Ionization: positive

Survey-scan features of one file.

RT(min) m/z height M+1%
0.08 142.957 3.6e1 -
0.08 147.937 7.5e1 -
0.10 385.836 4.3e1 -
0.13 381.833 4.2e1 -
0.16 116.958 5.2e1 -
0.16 144.962 3.5e1 -
0.17 341.809 3.4e1 -
0.18 125.964 5.6e1 -
0.19 142.959 3.8e1 -
0.21 297.081 6.9e1 -
0.22 379.839 3.7e1 -
0.22 381.839 3.7e1 -
0.24 117.960 1.0e2 -
0.25 281.048 6.3e1 -
0.25 116.954 5.5e1 -
0.27 177.052 3.7e1 -
0.28 339.816 3.8e1 -
0.29 381.833 3.5e1 -
0.30 380.840 7.2e1 -
0.31 386.838 4.8e1 -
0.33 147.941 7.9e1 -
0.33 144.966 3.9e1 -
0.34 382.841 6.0e1 -
0.40 341.815 4.0e1 -
0.40 343.814 4.0e1 -
0.41 386.833 5.2e1 -
0.46 144.963 3.8e1 -
0.46 300.860 3.7e1 -
0.46 345.814 3.6e1 -
0.47 149.934 5.7e1 -
0.47 187.978 3.6e1 -
0.47 161.970 3.4e1 -
0.48 186.953 9.7e1 -
0.53 116.954 5.3e1 -
0.53 384.836 5.3e1 -
0.54 297.080 8.2e1 34
0.57 383.836 6.3e1 -
0.57 125.966 5.9e1 -
0.57 386.838 5.7e1 -
0.57 188.977 3.8e1 -
0.58 339.815 3.6e1 -
0.58 100.961 3.5e1 -
0.59 380.838 5.7e1 -
0.60 147.944 9.2e1 -
0.61 140.953 5.7e1 -
0.63 144.966 3.9e1 -
0.63 146.956 3.8e1 -
0.63 142.989 1.0e2 -
0.64 138.977 5.0e1 -
0.64 385.838 3.6e1 -
0.65 185.987 4.7e1 -
0.65 103.964 4.1e1 -
0.66 147.942 8.6e1 -
0.67 281.048 5.4e1 -
0.69 318.871 1.2e2 -
0.69 429.844 9.3e1 -
0.70 302.895 5.8e1 -
0.71 188.918 6.0e1 -
0.72 241.993 7.9e1 -
0.72 754.758 7.8e1 -
0.72 530.852 6.6e1 -
0.72 417.872 6.3e1 -
0.72 764.752 6.1e1 -
0.72 170.067 5.7e1 -
0.72 748.759 5.3e1 -
0.72 812.735 4.8e1 -
0.72 143.998 4.8e1 -
0.73 688.796 1.2e2 -
0.73 400.900 1.1e2 -
0.73 401.874 1.0e2 -
0.73 446.860 9.7e1 -
0.73 598.805 9.3e1 -
0.73 711.775 9.0e1 58
0.73 562.811 8.6e1 -
0.73 399.901 8.5e1 -
0.73 697.771 8.5e1 -
0.73 663.777 7.7e1 -
0.73 633.796 5.6e1 -
0.73 715.759 4.6e1 -
0.74 662.782 1.4e2 45
0.74 576.819 1.4e2 -
0.74 705.769 1.1e2 -
0.74 706.773 1.0e2 57
0.74 645.797 9.6e1 -
0.74 528.858 9.3e1 -
0.74 776.748 8.4e1 -
0.74 770.746 8.3e1 -
0.74 840.721 8.3e1 -
0.74 769.753 8.1e1 -
0.74 631.787 7.6e1 -
0.74 698.768 7.5e1 -
0.74 559.839 7.5e1 -
0.74 777.744 7.4e1 -
0.74 820.742 7.2e1 -
0.74 638.798 7.1e1 -
0.74 696.765 7.1e1 -
0.74 467.842 6.5e1 -
0.74 593.804 6.4e1 -
0.74 828.733 6.3e1 81
0.74 742.760 6.2e1 -
0.74 590.308 6.2e1 -
0.74 418.873 6.0e1 -
0.74 583.797 5.5e1 -
0.74 752.739 5.5e1 -
0.74 566.803 5.1e1 -
0.74 934.701 5.1e1 -
0.74 152.039 4.2e1 -
0.74 130.967 1.5e2 -
0.74 686.803 1.5e2 -
0.74 608.784 1.4e2 -
0.74 653.780 1.3e2 -
0.74 430.857 1.3e2 -
0.74 597.800 1.3e2 -
0.74 654.792 1.3e2 -
0.74 544.832 1.3e2 -
0.74 348.862 1.3e2 -
0.74 575.821 1.2e2 -
0.74 346.880 1.2e2 -
0.74 345.876 1.2e2 -
0.74 727.759 1.1e2 -
0.74 560.822 1.1e2 -
0.74 243.013 1.1e2 -
0.74 540.825 1.1e2 -
0.74 492.836 1.1e2 -
0.74 834.728 1.0e2 68
0.74 689.787 9.9e1 -
0.74 687.794 9.5e1 -
0.74 646.786 9.3e1 -
0.74 762.747 9.1e1 -
0.74 736.755 9.0e1 -
0.74 791.735 8.9e1 -
0.74 622.792 8.3e1 -
0.74 784.740 8.1e1 -
0.74 841.730 7.4e1 -
0.74 539.799 7.3e1 -
0.74 772.747 6.9e1 -
0.74 649.780 6.7e1 -
0.74 678.774 6.7e1 -
0.74 892.714 6.6e1 -
0.74 662.268 5.7e1 -
0.74 362.883 5.7e1 -
0.74 199.280 5.3e1 -
0.74 758.747 5.0e1 -
0.74 979.681 4.9e1 -
0.74 728.264 4.8e1 -
0.74 634.787 4.4e1 -
0.75 110.262 1.3e2 -
0.75 114.989 1.2e2 -
0.75 110.316 1.1e2 -
0.75 531.816 1.1e2 -
0.75 216.914 1.0e2 -
0.75 215.270 9.6e1 -
0.75 202.969 9.2e1 -
0.75 426.895 9.2e1 -
0.75 232.925 8.2e1 -
0.75 796.714 7.6e1 -
0.75 973.672 4.2e1 -
0.76 255.942 9.9e1 -
0.76 126.992 9.2e1 -
0.76 145.018 8.0e1 -
0.76 229.892 5.7e1 -
0.77 692.761 9.8e1 -
0.79 620.747 1.3e2 -
0.80 574.751 1.4e2 -
0.80 996.557 7.9e1 -
0.80 1015.563 7.6e1 -
0.80 1261.470 7.6e1 -
0.80 1424.393 6.7e1 -
0.81 1035.552 8.7e1 -
0.81 1186.495 7.1e1 -
0.81 833.648 6.9e1 -
0.81 931.588 6.6e1 -
0.82 893.591 1.4e2 -
0.82 956.577 1.2e2 -
0.82 1057.544 1.2e2 -
0.82 1041.565 1.1e2 -
0.83 972.562 1.3e2 -
0.83 303.850 8.9e1 -
0.84 101.949 1.3e2 -
0.84 258.107 8.8e1 -
0.84 185.029 4.3e1 -
0.85 515.697 3.9e1 -
0.85 105.110 1.2e2 -
0.85 382.961 1.1e2 -
0.85 483.908 8.3e1 -
0.85 249.034 7.2e1 -
0.85 102.054 5.4e1 -
0.85 104.408 3.4e1 -
0.86 584.858 5.4e1 -
0.86 425.868 4.7e1 -
0.90 323.067 1.2e2 -
0.90 293.059 9.8e1 -
0.90 645.972 1.4e2 -
0.90 281.053 5.4e1 -
0.91 606.118 9.8e1 -
0.91 427.076 9.1e1 -
0.91 786.179 8.0e1 -
0.91 516.998 7.5e1 -
0.91 499.960 7.5e1 -
0.91 707.066 7.4e1 -
